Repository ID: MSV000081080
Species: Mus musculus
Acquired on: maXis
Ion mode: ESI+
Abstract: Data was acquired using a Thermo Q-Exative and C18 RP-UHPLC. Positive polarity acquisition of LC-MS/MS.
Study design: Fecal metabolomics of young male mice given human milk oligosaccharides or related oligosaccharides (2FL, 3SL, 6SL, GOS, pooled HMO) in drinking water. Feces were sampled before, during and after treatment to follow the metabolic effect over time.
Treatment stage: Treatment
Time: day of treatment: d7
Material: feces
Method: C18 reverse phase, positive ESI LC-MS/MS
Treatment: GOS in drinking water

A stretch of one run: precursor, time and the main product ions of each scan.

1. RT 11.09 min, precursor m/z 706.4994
107.073  0.05
108.087  0.05
165.102  0.05
171.121  0.06
175.144  0.07
186.130  0.10
233.182  0.05
244.183  0.08
342.733  0.06
371.243  0.06
380.259  0.07
389.262  0.08
409.774  0.06
438.295  0.14
439.302  0.05
447.304  0.08
467.324  0.07
487.321  0.05
495.327  0.05
496.340  0.08
503.326  0.06
505.344  0.05
524.352  0.07
525.362  0.06
554.387  0.06
563.391  0.06
621.437  0.05
674.951  0.05
679.474  0.06
686.816  0.25
687.152  0.28
687.494  0.15
687.591  0.06
687.820  0.11
702.836  0.06
706.502  1.00

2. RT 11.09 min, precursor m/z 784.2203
87.046  0.07
145.091  0.07
157.127  0.10
285.179  0.07
323.232  0.07
347.207  0.07
432.304  0.06
438.798  0.08
439.786  0.07
448.306  0.07
460.317  0.08
463.301  0.07
468.313  0.07
496.375  0.07
507.316  0.07
511.355  0.10
533.349  0.08
535.355  0.07
623.422  0.09
642.457  0.06
651.456  0.07
679.462  0.07
686.813  0.08
687.141  0.09
687.468  0.06
720.824  0.06
721.501  0.08
735.517  0.20
735.849  0.31
736.190  0.30
736.524  0.19
737.187  0.10
740.162  0.06
756.373  0.07
780.471  0.06
784.217  1.00

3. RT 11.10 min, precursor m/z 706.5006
87.047  0.08
99.081  0.06
117.092  0.05
175.084  0.04
197.122  0.04
244.170  0.06
291.227  0.05
351.236  0.05
380.257  0.10
380.755  0.04
389.265  0.08
409.278  0.14
409.790  0.05
438.802  0.05
447.307  0.07
467.318  0.04
467.821  0.04
495.330  0.05
496.342  0.06
505.349  0.05
525.363  0.04
554.390  0.04
570.383  0.04
621.437  0.09
622.435  0.04
663.791  0.04
674.695  0.07
674.957  0.05
679.476  0.07
681.749  0.04
686.818  0.19
687.151  0.28
687.487  0.12
687.815  0.04
702.834  0.05
706.501  1.00

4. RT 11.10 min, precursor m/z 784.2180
117.095  0.06
157.127  0.05
158.974  0.05
174.072  0.08
373.243  0.06
382.249  0.05
410.270  0.06
410.778  0.05
414.747  0.05
428.277  0.05
431.285  0.07
439.782  0.06
453.299  0.06
460.308  0.09
475.317  0.08
491.319  0.06
526.342  0.08
531.372  0.09
540.860  0.08
576.391  0.05
579.414  0.05
642.443  0.08
643.229  0.05
679.479  0.06
735.385  0.05
735.520  0.18
735.848  0.35
736.179  0.26
736.516  0.12
736.834  0.08
736.916  0.07
737.177  0.08
767.526  0.05
769.949  0.06
781.983  0.05
784.219  1.00

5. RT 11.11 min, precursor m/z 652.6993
180.117  0.41
186.124  0.34
223.144  0.33
228.137  0.36
313.200  0.37
316.155  0.38
359.246  0.41
361.231  0.35
367.236  0.41
396.248  0.63
403.258  0.42
410.275  0.40
417.090  0.36
421.279  0.55
439.280  0.35
439.782  0.43
453.330  0.42
455.300  0.45
487.083  0.41
511.354  0.33
512.343  0.35
526.863  0.37
554.387  0.38
555.877  0.34
583.419  0.42
589.919  0.47
599.395  0.33
623.259  0.35
635.193  0.45
641.942  0.34
643.436  0.34
652.696  1.00

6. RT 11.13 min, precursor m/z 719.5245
117.094  0.54
157.124  0.38
373.245  0.70
373.749  0.44
375.247  0.74
380.258  0.43
389.264  0.61
402.773  0.48
409.278  0.45
409.782  0.36
431.291  1.00
431.794  0.75
433.285  0.52
438.299  0.55
447.303  0.61
460.314  0.52
460.813  0.43
467.320  0.80
491.334  0.49
496.346  0.56
496.843  0.38
505.347  0.36
518.350  0.47
518.856  0.40
524.349  0.37
525.363  0.48
549.376  0.51
554.389  0.42
554.886  0.49
563.391  0.38
605.417  0.37
621.440  0.42
665.464  0.42
679.479  0.50
680.479  0.42

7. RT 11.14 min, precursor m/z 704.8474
115.078  0.29
117.095  0.76
175.135  0.36
186.131  0.30
215.156  0.24
313.208  0.32
331.217  0.36
342.231  0.34
351.229  0.43
380.253  0.67
389.263  0.57
409.275  0.50
409.777  0.41
438.305  0.84
438.801  0.53
447.303  0.58
467.326  0.54
467.827  0.46
487.338  0.30
496.344  0.30
496.847  0.58
505.350  0.49
525.369  0.31
563.391  0.60
564.402  0.26
621.439  0.54
679.474  0.54
701.499  0.29
701.826  1.00
702.165  0.45

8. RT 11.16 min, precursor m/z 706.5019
117.096  0.01
157.125  0.01
175.139  0.02
186.130  0.03
197.120  0.01
313.208  0.01
331.217  0.02
342.223  0.02
351.234  0.01
351.736  0.02
380.256  0.03
389.260  0.03
409.277  0.05
409.777  0.02
410.278  0.01
429.295  0.01
438.301  0.03
438.799  0.02
439.301  0.02
445.288  0.02
447.303  0.03
467.322  0.05
496.341  0.02
496.846  0.02
505.349  0.03
525.369  0.02
563.389  0.02
583.407  0.02
621.434  0.03
663.469  0.01
679.478  0.03
680.481  0.02
686.821  0.01
687.484  0.02
706.501  1.00

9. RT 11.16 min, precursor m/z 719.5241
115.079  0.31
117.092  0.58
186.130  0.31
233.178  0.33
273.195  0.32
373.248  0.54
375.247  0.37
380.251  0.63
389.259  0.40
402.265  0.63
402.768  0.39
409.274  0.88
431.288  0.64
431.795  0.40
433.287  1.00
438.298  0.35
447.305  0.47
460.315  0.68
467.320  0.67
467.819  0.38
489.330  0.69
489.837  0.51
491.330  0.45
496.338  0.44
497.344  0.43
505.346  0.58
518.355  0.38
525.370  0.34
547.877  0.32
549.376  0.32
554.386  0.42
554.882  0.36
605.415  0.32
607.418  0.39
665.462  0.51
679.478  0.44

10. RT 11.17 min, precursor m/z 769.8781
117.096  0.04
262.862  0.02
313.209  0.04
388.250  0.03
405.257  0.03
417.272  0.03
417.775  0.05
419.281  0.02
433.290  0.02
438.297  0.03
446.303  0.03
446.796  0.03
460.318  0.04
467.334  0.03
475.313  0.03
489.333  0.05
505.351  0.05
511.340  0.03
518.353  0.03
525.369  0.04
525.397  0.03
549.367  0.03
562.383  0.04
591.409  0.03
665.453  0.02
679.480  0.04
706.504  0.03
720.843  0.04
721.174  0.13
721.344  0.03
721.509  0.13
721.842  0.06
722.171  0.04
737.506  0.03
753.496  0.03
769.876  1.00

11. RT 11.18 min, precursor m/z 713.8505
108.085  0.47
117.093  0.41
175.141  0.82
186.130  0.45
373.248  0.52
375.251  0.39
380.255  0.49
380.759  0.51
389.285  0.39
400.272  0.35
402.266  0.45
402.770  0.37
409.275  0.72
431.286  0.50
433.287  0.59
434.294  0.44
438.293  0.63
447.309  0.80
460.312  1.00
466.319  0.37
467.320  0.76
489.326  0.83
489.836  0.58
490.344  0.36
491.337  0.36
496.346  0.66
505.341  0.48
518.356  0.36
518.858  0.48
525.357  0.35
538.367  0.36
665.461  0.36
679.486  0.36
710.983  0.42
711.226  0.54
711.489  0.80

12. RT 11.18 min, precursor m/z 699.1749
99.087  0.28
117.092  0.63
157.128  0.21
158.969  0.21
175.137  0.50
233.185  0.31
244.182  0.33
313.208  0.27
331.211  0.34
351.230  0.38
371.250  0.33
380.256  0.37
380.756  0.35
389.260  0.51
400.274  0.29
409.282  0.45
409.776  0.31
438.298  1.00
438.800  0.58
447.302  0.72
467.320  0.51
467.823  0.28
495.330  0.24
496.333  0.51
496.844  0.25
505.348  0.46
525.368  0.31
525.860  0.37
554.391  0.31
554.883  0.33
555.392  0.29
563.395  0.30
607.417  0.22
621.433  0.22
679.471  0.22
697.224  0.28

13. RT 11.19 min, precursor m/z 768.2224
175.137  0.11
186.128  0.11
223.146  0.13
322.212  0.18
347.218  0.13
351.234  0.10
359.231  0.11
371.255  0.11
373.239  0.14
388.258  0.11
389.261  0.17
405.255  0.15
409.280  0.12
417.272  0.14
429.296  0.13
431.288  0.14
437.284  0.12
438.295  0.14
446.296  0.13
453.307  0.12
474.316  0.13
475.825  0.11
496.344  0.16
505.346  0.12
612.421  0.18
621.438  0.12
679.481  0.11
706.167  0.11
720.402  0.15
720.837  0.62
721.177  1.00
721.515  0.56
721.846  0.55
737.531  0.17
764.852  0.11
766.280  0.11

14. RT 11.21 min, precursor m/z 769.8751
100.085  0.03
117.092  0.02
157.109  0.03
157.125  0.03
179.118  0.02
186.129  0.03
255.167  0.02
347.213  0.02
388.248  0.02
388.759  0.02
389.260  0.03
405.255  0.03
409.275  0.02
415.269  0.02
438.304  0.05
463.301  0.02
466.810  0.03
475.311  0.04
496.341  0.03
521.353  0.02
533.882  0.03
562.389  0.02
563.385  0.03
679.476  0.03
706.158  0.03
706.504  0.03
706.820  0.02
720.843  0.05
721.175  0.06
721.507  0.08
721.846  0.03
733.767  0.03
737.518  0.03
769.876  1.00

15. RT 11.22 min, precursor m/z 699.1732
115.076  0.51
117.094  0.77
157.110  0.46
175.137  0.54
186.129  0.33
215.153  0.40
233.180  0.58
255.161  0.40
273.183  0.41
331.216  0.43
351.235  0.35
380.257  1.00
380.763  0.41
389.260  0.79
400.270  0.39
409.277  0.91
409.783  0.36
429.291  0.43
429.794  0.44
437.792  0.35
438.298  1.00
438.802  0.57
447.305  0.71
448.304  0.39
467.323  0.68
468.317  0.46
496.340  0.93
496.846  0.63
497.347  0.32
505.343  0.61
525.365  0.75
525.864  0.37
563.387  0.48
621.431  0.67
641.442  0.48
679.472  0.44

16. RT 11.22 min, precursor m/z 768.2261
117.090  0.23
157.127  0.27
175.135  0.43
351.234  0.25
359.228  0.37
380.256  0.27
395.779  0.24
409.278  0.39
417.265  0.35
417.319  0.24
424.281  0.36
437.286  0.29
438.300  0.29
446.798  0.43
475.316  0.36
482.326  0.25
482.823  0.34
496.344  0.38
504.342  0.36
505.345  0.23
518.356  0.26
525.858  0.23
533.865  0.26
562.874  0.27
591.392  0.24
621.436  0.25
679.476  0.25
695.477  0.30
709.485  0.24
720.842  0.76
720.985  0.25
721.177  0.98
721.509  1.00
721.849  0.43
722.184  0.35
738.513  0.26

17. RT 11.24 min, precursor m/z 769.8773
133.091  0.03
281.185  0.03
380.264  0.03
387.241  0.03
389.255  0.03
395.257  0.04
405.260  0.03
409.276  0.03
429.295  0.04
438.298  0.04
438.802  0.03
446.296  0.03
460.304  0.04
467.825  0.03
474.319  0.03
475.312  0.03
475.813  0.03
477.322  0.03
482.323  0.03
496.339  0.04
504.340  0.04
505.348  0.03
526.362  0.03
533.359  0.04
534.357  0.04
549.380  0.04
568.377  0.04
621.429  0.04
622.448  0.03
695.476  0.03
706.166  0.07
706.490  0.03
720.842  0.04
721.178  0.09
721.511  0.07
769.875  1.00

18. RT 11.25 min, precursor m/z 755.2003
100.087  0.04
115.075  0.03
172.116  0.04
175.140  0.03
247.835  0.03
361.232  0.03
389.258  0.04
419.276  0.07
424.777  0.03
438.297  0.05
447.308  0.04
453.303  0.04
453.808  0.03
460.318  0.03
467.322  0.06
477.315  0.04
482.323  0.05
489.330  0.03
495.328  0.03
496.347  0.03
496.850  0.04
511.348  0.06
511.853  0.03
540.371  0.04
569.389  0.05
598.415  0.03
627.942  0.04
652.442  0.03
706.168  0.09
706.499  0.15
706.836  0.19
706.907  0.03
707.166  0.06
707.503  0.07
723.519  0.03
755.201  1.00

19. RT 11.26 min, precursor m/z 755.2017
157.129  0.02
186.130  0.02
205.150  0.03
342.223  0.02
366.233  0.04
395.262  0.06
409.274  0.04
419.272  0.03
420.281  0.03
424.782  0.02
431.295  0.02
438.297  0.03
447.307  0.04
453.306  0.05
467.826  0.03
473.327  0.02
477.320  0.04
482.325  0.03
482.825  0.04
497.344  0.03
511.345  0.02
511.842  0.02
525.357  0.03
554.382  0.03
569.387  0.05
627.436  0.03
652.449  0.02
706.168  0.08
706.501  0.13
706.837  0.12
707.163  0.09
707.501  0.03
707.509  0.03
707.834  0.04
737.520  0.02
755.201  1.00

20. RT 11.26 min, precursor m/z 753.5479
117.094  0.24
147.104  0.12
175.138  0.21
361.227  0.15
389.266  0.21
395.257  0.16
402.267  0.13
409.278  0.16
419.277  0.13
423.286  0.14
424.783  0.12
433.293  0.12
438.296  0.24
438.796  0.14
447.304  0.18
448.309  0.14
453.310  0.31
489.327  0.19
496.840  0.14
505.340  0.14
511.346  0.17
525.368  0.13
525.871  0.16
535.358  0.20
540.874  0.12
563.389  0.13
569.387  0.14
618.420  0.12
679.472  0.19
706.166  0.93
706.500  0.94
706.831  1.00
707.171  0.29
707.507  0.17
709.491  0.16
737.528  0.14

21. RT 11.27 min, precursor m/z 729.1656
108.090  0.09
402.275  0.07
408.263  0.07
409.284  0.08
427.151  0.06
427.932  0.07
490.348  0.06
490.833  0.07
517.361  0.06
526.367  0.06
543.350  0.07
561.832  0.06
596.412  0.06
686.812  0.07
687.812  0.06
689.235  0.06
705.707  0.06
705.800  0.08
706.166  0.60
706.500  1.00
706.836  0.85
707.100  0.08
707.167  0.38
707.255  0.07
707.498  0.09
707.847  0.09
707.928  0.06
708.285  0.07
711.256  0.07
725.519  0.11
725.833  0.12
725.984  0.07
726.178  0.14
726.521  0.07
727.179  0.06
727.512  0.06

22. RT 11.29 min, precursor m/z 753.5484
115.077  0.17
117.092  0.17
179.121  0.14
313.206  0.22
343.220  0.17
351.232  0.16
357.238  0.14
361.227  0.15
366.240  0.14
366.746  0.17
395.264  0.28
409.276  0.30
419.270  0.25
424.285  0.17
438.304  0.21
438.804  0.23
447.303  0.16
460.822  0.16
477.310  0.14
482.328  0.28
496.342  0.19
505.348  0.14
525.356  0.14
540.868  0.25
554.384  0.17
554.897  0.16
563.384  0.19
593.396  0.14
679.484  0.23
706.164  0.86
706.501  1.00
706.835  0.93
707.167  0.74
707.500  0.18
707.844  0.15
709.498  0.22

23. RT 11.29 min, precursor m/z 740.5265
117.093  0.06
175.136  0.05
179.119  0.04
186.133  0.04
196.089  0.04
241.145  0.04
273.192  0.04
317.196  0.04
364.252  0.04
373.243  0.06
375.247  0.04
380.253  0.06
381.262  0.04
401.766  0.04
409.783  0.04
431.788  0.06
438.304  0.05
438.804  0.04
460.313  0.05
467.327  0.05
496.856  0.04
518.357  0.05
547.381  0.06
563.386  0.08
577.418  0.04
583.410  0.04
607.414  0.04
621.423  0.05
665.462  0.04
686.477  0.04
706.492  0.04
720.842  0.07
721.175  0.09
721.511  0.09
737.504  0.05
740.527  1.00

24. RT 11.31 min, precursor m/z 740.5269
163.018  0.03
313.208  0.03
373.254  0.05
375.246  0.06
380.255  0.04
402.770  0.03
409.780  0.05
431.291  0.10
437.290  0.05
438.296  0.08
438.797  0.04
447.300  0.08
448.297  0.04
459.306  0.04
467.824  0.06
489.337  0.06
489.847  0.06
496.348  0.06
518.357  0.04
518.856  0.05
526.365  0.04
547.882  0.06
577.414  0.06
611.441  0.04
621.430  0.05
634.678  0.03
641.435  0.04
678.061  0.04
702.288  0.04
720.839  0.08
721.167  0.04
723.503  0.03
735.601  0.04
736.521  0.04
736.750  0.04
740.526  1.00

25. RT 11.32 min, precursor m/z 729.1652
150.100  0.09
171.072  0.09
190.918  0.08
191.025  0.11
291.119  0.08
307.189  0.08
369.893  0.09
431.286  0.08
447.311  0.13
479.318  0.10
533.355  0.08
563.389  0.10
678.201  0.08
688.131  0.08
701.651  0.09
705.316  0.11
706.167  0.51
706.430  0.10
706.504  1.00
706.836  0.83
707.169  0.53
707.504  0.20
707.835  0.08
707.844  0.09
711.231  0.09
714.729  0.09
725.441  0.09
725.513  0.38
725.735  0.08
725.848  0.21
726.181  0.59
726.264  0.08
726.523  0.23
726.611  0.10
726.865  0.11
727.123  0.10

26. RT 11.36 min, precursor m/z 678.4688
99.082  0.17
157.112  0.14
330.724  0.13
349.130  0.22
351.254  0.13
366.228  0.13
388.258  0.14
398.247  0.13
422.276  0.13
423.273  0.16
424.288  0.16
427.160  0.14
433.780  0.16
446.287  0.16
453.784  0.13
461.297  0.15
477.509  0.17
489.836  0.14
505.331  0.22
512.352  0.18
527.855  0.13
532.694  0.14
540.370  0.15
571.412  0.15
596.088  0.16
628.418  0.14
662.466  0.15
665.454  0.13
665.966  0.15
676.835  0.13
678.468  1.00

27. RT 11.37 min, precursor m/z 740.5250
179.119  0.03
208.139  0.02
261.147  0.02
313.207  0.02
351.231  0.03
371.249  0.02
375.245  0.03
380.757  0.02
393.268  0.02
402.269  0.03
409.276  0.03
431.290  0.03
431.792  0.02
433.286  0.03
438.302  0.03
447.303  0.02
460.316  0.05
467.321  0.04
489.340  0.02
489.834  0.02
491.332  0.03
496.349  0.02
496.847  0.02
505.344  0.02
518.358  0.02
518.858  0.02
525.364  0.02
547.369  0.03
665.473  0.02
723.502  0.02
736.757  0.04
737.523  0.03
738.021  0.02
740.524  1.00

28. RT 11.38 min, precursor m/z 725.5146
99.081  0.03
157.108  0.04
175.136  0.05
186.132  0.04
313.214  0.06
332.227  0.03
351.232  0.04
380.257  0.03
389.258  0.05
438.299  0.11
438.795  0.05
446.287  0.03
447.304  0.05
467.322  0.05
467.820  0.07
487.336  0.04
495.332  0.03
496.339  0.04
496.847  0.04
505.349  0.05
524.880  0.03
525.370  0.04
525.881  0.05
526.360  0.03
545.391  0.04
583.400  0.04
603.424  0.03
621.441  0.04
679.468  0.03
700.476  0.03
706.175  0.08
706.499  0.14
706.622  0.03
706.842  0.04
722.237  0.04
725.514  1.00

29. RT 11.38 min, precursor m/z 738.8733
99.082  0.65
179.120  0.53
266.187  0.48
313.203  0.38
375.244  0.44
380.255  0.69
389.261  0.53
402.269  0.58
409.276  0.91
409.775  0.44
431.291  0.69
433.289  0.45
438.304  0.41
438.797  0.43
447.300  0.52
460.310  0.61
460.815  0.38
467.323  0.81
467.819  0.37
489.333  0.43
489.840  0.39
491.335  0.47
496.338  0.79
506.353  0.43
518.849  0.41
519.359  0.37
549.371  0.40
554.388  0.51
563.394  0.42
576.397  0.40
607.416  0.54
679.492  0.53
723.502  0.56
735.844  0.53
736.752  1.00
737.007  0.59

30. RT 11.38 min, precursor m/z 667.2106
180.104  0.13
305.167  0.13
351.757  0.12
391.232  0.15
417.274  0.18
417.761  0.11
421.957  0.13
429.978  0.15
446.316  0.13
468.305  0.12
479.657  0.13
483.318  0.17
483.348  0.19
489.671  0.13
496.841  0.17
540.374  0.11
569.387  0.16
569.895  0.11
576.053  0.13
576.904  0.12
578.388  0.13
613.424  0.18
621.425  0.16
627.414  0.12
641.522  0.11
663.679  0.11
664.463  0.12
667.213  1.00

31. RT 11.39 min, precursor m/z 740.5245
117.094  0.03
186.128  0.02
331.218  0.02
344.223  0.02
371.249  0.02
373.254  0.03
380.256  0.02
389.263  0.02
402.269  0.05
409.278  0.02
431.294  0.05
431.800  0.02
433.287  0.03
434.294  0.02
438.296  0.03
447.308  0.02
460.315  0.02
467.323  0.02
489.334  0.04
489.836  0.03
496.345  0.03
505.347  0.02
518.354  0.03
547.375  0.02
563.387  0.02
576.396  0.03
605.917  0.02
621.428  0.03
723.510  0.02
725.524  0.02
735.492  0.02
737.520  0.03
740.526  1.00

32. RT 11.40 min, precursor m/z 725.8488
115.075  0.02
117.093  0.02
157.103  0.02
157.126  0.03
186.133  0.02
215.150  0.02
313.204  0.02
331.219  0.02
351.732  0.03
380.253  0.04
389.259  0.02
409.280  0.04
437.285  0.02
438.299  0.04
438.802  0.02
447.303  0.03
458.321  0.02
466.317  0.02
467.322  0.04
467.821  0.03
468.321  0.02
496.345  0.04
496.851  0.02
505.349  0.03
525.367  0.05
563.381  0.02
621.443  0.03
679.484  0.03
706.171  0.04
706.501  0.04
706.838  0.06
725.851  1.00

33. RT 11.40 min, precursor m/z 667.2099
144.087  0.14
146.036  0.14
151.090  0.20
172.121  0.15
175.136  0.22
186.127  0.14
244.180  0.14
322.707  0.16
324.184  0.17
365.243  0.16
398.263  0.15
410.268  0.14
425.277  0.15
458.318  0.16
460.318  0.14
467.323  0.19
473.322  0.16
475.337  0.16
477.319  0.14
489.323  0.23
510.336  0.16
534.360  0.14
537.707  0.15
554.910  0.16
565.736  0.15
572.384  0.15
577.384  0.19
585.904  0.14
589.910  0.14
605.416  0.18
607.935  0.15
656.953  0.19
667.208  1.00

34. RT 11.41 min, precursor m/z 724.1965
87.046  0.52
117.095  0.64
233.181  0.34
313.205  0.57
342.225  0.33
371.248  0.33
380.253  0.46
380.760  0.32
389.267  0.45
409.278  0.96
409.780  0.80
429.288  0.34
438.298  0.76
447.304  1.00
467.323  0.59
467.822  0.44
495.350  0.36
496.340  0.48
496.843  0.40
497.344  0.32
505.348  0.88
506.349  0.35
525.354  0.46
554.386  0.40
563.383  0.43
621.436  0.72
670.488  0.35
679.472  0.45
720.599  0.40
720.843  0.37
721.180  0.46
721.511  0.46
721.844  0.33

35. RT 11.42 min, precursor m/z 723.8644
97.066  0.44
117.095  0.23
175.136  0.34
186.127  0.26
233.180  0.27
313.205  0.24
342.241  0.28
351.231  0.39
371.249  0.31
380.259  0.34
380.757  0.30
389.259  0.74
390.265  0.30
409.275  0.63
409.775  0.26
438.298  0.50
438.796  0.62
447.308  0.38
467.327  0.34
467.823  1.00
495.839  0.27
496.347  0.53
496.843  0.32
505.353  0.42
525.364  0.62
525.866  0.30
554.388  0.29
563.394  0.42
621.436  0.34
679.478  0.48
720.833  0.29
721.181  0.24
721.521  0.43
721.862  0.26

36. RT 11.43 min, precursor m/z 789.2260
139.077  0.06
179.121  0.10
186.122  0.06
343.735  0.06
350.222  0.06
352.242  0.06
357.053  0.05
380.754  0.05
388.255  0.08
389.267  0.09
395.263  0.10
405.253  0.06
408.271  0.06
445.786  0.06
466.307  0.06
489.849  0.06
504.339  0.13
505.354  0.07
553.004  0.07
562.394  0.06
562.879  0.09
584.404  0.06
591.903  0.06
620.442  0.11
715.010  0.06
724.498  0.07
725.505  0.08
737.484  0.07
740.197  0.25
740.521  0.29
740.608  0.07
740.869  0.25
741.191  0.14
741.269  0.06
748.027  0.06
789.226  1.00

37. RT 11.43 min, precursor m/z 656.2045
108.092  0.46
115.080  0.40
230.157  0.43
259.182  0.39
323.201  0.47
359.246  0.42
373.241  0.53
380.257  0.37
404.248  0.37
409.280  0.44
409.775  0.39
417.269  0.42
424.280  0.39
432.290  0.41
435.972  0.38
468.300  0.44
478.983  0.40
495.839  0.39
496.323  0.42
518.851  0.45
554.379  0.72
576.430  0.51
591.389  0.38
636.537  0.46
652.704  0.42
653.448  0.43
653.857  0.44
656.211  1.00

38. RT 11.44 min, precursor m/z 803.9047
133.092  0.06
186.135  0.13
187.119  0.07
245.166  0.06
299.179  0.06
343.223  0.06
352.221  0.07
391.242  0.08
405.257  0.07
429.278  0.07
447.303  0.06
467.331  0.06
475.308  0.06
482.819  0.06
487.333  0.08
505.349  0.08
511.338  0.06
555.375  0.08
583.919  0.06
591.926  0.06
613.393  0.06
678.672  0.06
680.491  0.08
706.181  0.07
707.518  0.07
724.846  0.11
725.446  0.06
725.837  0.09
727.637  0.07
740.518  0.13
754.865  0.09
755.198  0.16
755.568  0.06
756.187  0.07
795.569  0.07
803.903  1.00

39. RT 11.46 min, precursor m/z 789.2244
117.094  0.05
373.242  0.04
387.246  0.03
395.263  0.05
405.255  0.03
409.784  0.05
429.298  0.04
446.303  0.07
447.301  0.04
448.316  0.04
467.316  0.06
495.331  0.04
496.849  0.04
504.345  0.04
505.352  0.05
533.360  0.04
562.896  0.05
563.383  0.05
591.898  0.04
650.450  0.04
684.994  0.03
697.296  0.03
710.487  0.04
723.508  0.03
725.506  0.05
726.191  0.03
737.548  0.05
740.191  0.09
740.521  0.11
740.854  0.16
741.196  0.09
741.522  0.06
746.880  0.04
753.511  0.03
781.569  0.05
789.222  1.00

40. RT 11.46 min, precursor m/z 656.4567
75.948  0.61
145.089  0.39
158.971  0.40
233.174  0.39
303.184  0.40
330.724  0.40
368.246  0.42
389.261  0.40
396.293  0.49
402.280  0.76
409.268  0.42
422.161  0.39
438.812  0.55
439.291  0.40
445.293  0.43
451.292  0.40
468.311  0.40
479.296  0.39
489.333  0.45
497.328  0.40
546.691  0.42
556.679  0.41
584.411  0.63
597.413  0.44
612.942  0.57
613.280  0.43
643.144  0.39
644.456  0.54
650.972  0.40
653.396  0.52
656.456  1.00
